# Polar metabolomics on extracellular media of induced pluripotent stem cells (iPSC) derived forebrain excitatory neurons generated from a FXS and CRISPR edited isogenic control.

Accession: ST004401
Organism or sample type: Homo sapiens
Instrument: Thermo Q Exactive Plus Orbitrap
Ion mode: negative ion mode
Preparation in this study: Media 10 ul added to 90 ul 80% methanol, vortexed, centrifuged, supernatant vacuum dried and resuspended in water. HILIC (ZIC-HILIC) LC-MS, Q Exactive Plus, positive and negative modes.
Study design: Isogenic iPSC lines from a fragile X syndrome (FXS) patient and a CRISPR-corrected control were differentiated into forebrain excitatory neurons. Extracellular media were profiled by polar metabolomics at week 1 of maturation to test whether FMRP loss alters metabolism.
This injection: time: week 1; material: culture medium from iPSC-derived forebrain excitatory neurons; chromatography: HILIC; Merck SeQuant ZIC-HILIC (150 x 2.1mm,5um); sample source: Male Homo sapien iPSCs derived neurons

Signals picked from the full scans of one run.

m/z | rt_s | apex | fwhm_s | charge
139.061 | 316 | 4.9e4 | 14 | -
186.067 | 316 | 4.5e4 | 9 | -
96.976 | 316 | 4.5e4 | 26 | -
176.093 | 316 | 4.0e4 | 9 | -
137.940 | 316 | 3.5e4 | 13 | -
117.020 | 317 | 2.0e5 | 7 | -
164.082 | 317 | 1.7e5 | 33 | -
165.077 | 317 | 1.6e5 | 30 | -
118.004 | 317 | 9.6e4 | 12 | -
98.035 | 317 | 8.8e4 | 19 | -
317.149 | 317 | 8.1e4 | 7 | 1
146.046 | 317 | 7.5e4 | 13 | -
149.082 | 317 | 6.7e4 | 19 | -
131.060 | 317 | 6.6e4 | 6 | -
178.073 | 317 | 5.9e4 | 23 | -
164.057 | 317 | 5.6e4 | 12 | -
189.089 | 317 | 5.3e4 | 22 | -
124.039 | 317 | 5.3e4 | 22 | -
207.088 | 317 | 5.3e4 | 16 | -
192.077 | 317 | 4.9e4 | 16 | -
188.082 | 317 | 4.8e4 | 10 | -
126.055 | 317 | 4.7e4 | 19 | -
151.070 | 317 | 4.6e4 | 10 | -
152.082 | 317 | 4.6e4 | 6 | -
192.088 | 317 | 4.5e4 | 12 | -
180.041 | 317 | 4.5e4 | 16 | -
72.992 | 317 | 4.4e4 | 13 | -
123.038 | 317 | 4.2e4 | 6 | -
100.998 | 317 | 4.2e4 | 13 | -
174.030 | 317 | 4.1e4 | 7 | -
141.020 | 317 | 4.1e4 | 6 | -
129.045 | 317 | 4.0e4 | 7 | -
124.014 | 317 | 3.8e4 | 10 | -
197.046 | 317 | 3.8e4 | 6 | -
93.019 | 317 | 3.6e4 | 6 | -
162.041 | 317 | 3.6e4 | 6 | -
208.062 | 317 | 3.5e4 | 10 | -
179.093 | 317 | 3.3e4 | 6 | -
270.100 | 317 | 3.0e4 | 6 | -
89.026 | 319 | 1.2e5 | 12 | -
283.164 | 319 | 8.5e4 | 7 | 1
206.046 | 319 | 7.8e4 | 19 | -
187.098 | 319 | 6.0e4 | 33 | -
215.105 | 319 | 4.0e4 | 6 | -
84.044 | 319 | 3.8e4 | 14 | -
221.068 | 319 | 3.8e4 | 7 | -
215.064 | 320 | 1.2e5 | 9 | -
89.026 | 320 | 8.7e4 | 6 | -
103.039 | 320 | 6.6e4 | 22 | -
71.012 | 320 | 5.5e4 | 33 | -
276.044 | 320 | 3.7e4 | 6 | -
220.101 | 320 | 3.7e4 | 10 | -
74.992 | 322 | 3.9e4 | 6 | -
146.060 | 323 | 5.0e4 | 10 | -
125.071 | 323 | 3.1e4 | 7 | -
365.038 | 323 | 3.0e4 | 6 | -
130.081 | 324 | 9.9e4 | 10 | -
299.066 | 324 | 7.5e4 | 7 | -
174.041 | 324 | 5.7e4 | 16 | -
219.077 | 324 | 4.3e4 | 9 | -
426.135 | 324 | 3.5e4 | 7 | -
156.066 | 324 | 3.4e4 | 16 | -
188.092 | 326 | 2.2e5 | 20 | -
117.020 | 326 | 1.7e5 | 9 | -
172.051 | 326 | 1.2e5 | 16 | -
143.035 | 326 | 1.1e5 | 9 | -
411.057 | 326 | 9.6e4 | 6 | -
226.109 | 326 | 9.3e4 | 6 | -
244.897 | 326 | 6.6e4 | 4 | -
199.081 | 326 | 6.3e4 | 19 | -
519.155 | 326 | 5.4e4 | 6 | 1
215.057 | 326 | 5.4e4 | 10 | -
280.132 | 326 | 4.6e4 | 4 | -
215.068 | 326 | 4.6e4 | 6 | -
208.062 | 326 | 4.5e4 | 6 | -
149.071 | 326 | 4.4e4 | 9 | -
192.089 | 326 | 4.3e4 | 6 | -
245.079 | 326 | 4.1e4 | 4 | -
385.052 | 326 | 3.9e4 | 4 | -
283.132 | 326 | 3.7e4 | 7 | -
201.041 | 326 | 3.6e4 | 9 | -
530.239 | 327 | 5.7e4 | 7 | -
109.003 | 327 | 4.7e4 | 7 | -
160.087 | 327 | 3.7e4 | 10 | -
136.998 | 327 | 3.7e4 | 6 | -
735.262 | 329 | 5.4e4 | 7 | -
237.055 | 329 | 3.6e4 | 3 | -
143.070 | 330 | 5.1e4 | 16 | -
237.058 | 330 | 1.0e5 | 3 | -
237.129 | 330 | 8.8e4 | 3 | -
337.017 | 330 | 5.3e4 | 9 | -
117.020 | 332 | 2.3e5 | 6 | -
236.974 | 332 | 2.1e5 | 3 | -
222.077 | 332 | 1.4e5 | 21 | -
132.039 | 332 | 8.6e4 | 7 | -
158.081 | 332 | 7.2e4 | 30 | -
151.070 | 332 | 5.9e4 | 9 | -
97.162 | 332 | 3.7e4 | 6 | -
435.175 | 332 | 3.3e4 | 3 | -
261.069 | 332 | 3.2e4 | 4 | -
401.161 | 332 | 3.4e4 | 6 | -
196.072 | 333 | 2.3e5 | 16 | -
267.066 | 333 | 4.9e4 | 9 | -
153.066 | 333 | 3.1e4 | 14 | -
237.061 | 334 | 2.1e5 | 3 | -
95.979 | 334 | 7.3e4 | 40 | -
160.070 | 334 | 7.1e4 | 29 | -
249.089 | 334 | 6.7e4 | 5 | -
140.985 | 334 | 6.7e4 | 7 | -
473.175 | 335 | 4.3e4 | 6 | -
101.023 | 336 | 9.1e4 | 92 | -
260.077 | 336 | 7.7e4 | 7 | -
144.019 | 336 | 7.4e4 | 8 | -
95.060 | 336 | 6.7e4 | 6 | -
238.107 | 336 | 9.5e4 | 10 | -
241.217 | 337 | 6.0e4 | 7 | -
253.086 | 338 | 1.1e5 | 7 | -
106.979 | 339 | 1.5e5 | 11 | -
434.172 | 339 | 2.0e5 | 18 | -
475.156 | 339 | 1.9e5 | 13 | -
299.092 | 340 | 1.9e5 | 11 | -
117.019 | 340 | 1.3e5 | 8 | -
193.065 | 340 | 1.1e5 | 13 | -
277.071 | 340 | 1.0e5 | 17 | -
239.082 | 342 | 1.8e5 | 6 | -
293.049 | 342 | 1.1e5 | 16 | -
241.085 | 342 | 7.6e4 | 8 | -
240.084 | 342 | 1.1e5 | 13 | -
97.162 | 343 | 1.1e5 | 14 | -
317.102 | 344 | 9.8e4 | 8 | -
235.326 | 344 | 7.3e4 | 6 | -
337.017 | 345 | 7.4e4 | 10 | -
237.037 | 346 | 1.2e5 | 7 | -
93.970 | 346 | 1.2e5 | 16 | -
180.033 | 346 | 1.0e5 | 6 | -
90.026 | 346 | 7.4e4 | 6 | -
116.024 | 349 | 2.7e5 | 6 | -
190.073 | 349 | 2.4e5 | 4 | -
106.980 | 349 | 2.1e5 | 7 | -
166.061 | 349 | 1.5e5 | 24 | -
79.953 | 349 | 1.2e5 | 7 | -
223.073 | 349 | 1.1e5 | 3 | -
237.065 | 349 | 7.6e4 | 4 | -
237.210 | 349 | 2.2e5 | 7 | -
226.073 | 349 | 1.0e5 | 7 | -
242.104 | 349 | 8.8e4 | 7 | -
269.116 | 349 | 6.7e4 | 18 | -
278.116 | 349 | 5.3e4 | 13 | -
225.089 | 350 | 2.7e5 | 4 | -
228.089 | 350 | 2.7e5 | 4 | -
133.059 | 350 | 2.6e5 | 24 | -
201.078 | 350 | 2.4e5 | 6 | -
212.094 | 350 | 2.1e5 | 24 | -
164.046 | 350 | 1.8e5 | 46 | -
119.060 | 350 | 1.8e5 | 24 | -
203.092 | 350 | 1.8e5 | 20 | -
255.100 | 350 | 1.7e5 | 3 | -
142.040 | 350 | 1.6e5 | 4 | -
252.100 | 350 | 1.5e5 | 4 | -
130.076 | 350 | 1.4e5 | 6 | -
188.093 | 350 | 1.4e5 | 23 | -
229.084 | 350 | 1.3e5 | 11 | -
224.094 | 350 | 1.3e5 | 5 | -
176.082 | 350 | 1.3e5 | 23 | -
239.105 | 350 | 1.2e5 | 4 | -
227.105 | 350 | 1.1e5 | 5 | -
135.019 | 350 | 9.3e4 | 23 | -
253.085 | 350 | 9.2e4 | 4 | -
232.084 | 350 | 8.2e4 | 4 | -
251.105 | 350 | 7.9e4 | 17 | -
257.115 | 350 | 7.7e4 | 6 | -
236.094 | 350 | 7.1e4 | 6 | -
267.100 | 350 | 7.0e4 | 18 | -
266.116 | 350 | 6.9e4 | 6 | -
264.100 | 350 | 6.1e4 | 17 | -
254.105 | 350 | 6.0e4 | 5 | -
280.096 | 350 | 5.9e4 | 5 | -
226.110 | 350 | 5.9e4 | 19 | -
163.112 | 350 | 5.8e4 | 102 | -
290.116 | 350 | 5.7e4 | 6 | -
253.121 | 350 | 5.6e4 | 10 | -
250.085 | 350 | 4.9e4 | 9 | -
276.101 | 350 | 4.7e4 | 4 | -
153.066 | 350 | 4.0e4 | 9 | -
258.099 | 350 | 4.0e4 | 10 | -
265.121 | 350 | 3.7e4 | 9 | -
225.078 | 350 | 3.4e4 | 6 | -
236.971 | 350 | 1.0e5 | 7 | -
548.196 | 351 | 1.9e5 | 12 | 1
269.213 | 351 | 4.9e4 | 4 | -
237.145 | 351 | 3.9e4 | 6 | -
130.134 | 353 | 1.7e5 | 7 | -
150.038 | 353 | 1.4e5 | 11 | -
130.101 | 353 | 1.3e5 | 11 | -
154.057 | 353 | 1.2e5 | 13 | -
130.050 | 353 | 5.4e4 | 9 | -
449.183 | 353 | 5.0e4 | 17 | -
530.291 | 353 | 3.3e4 | 13 | -
140.985 | 354 | 7.8e4 | 11 | -
118.050 | 354 | 7.7e4 | 7 | -
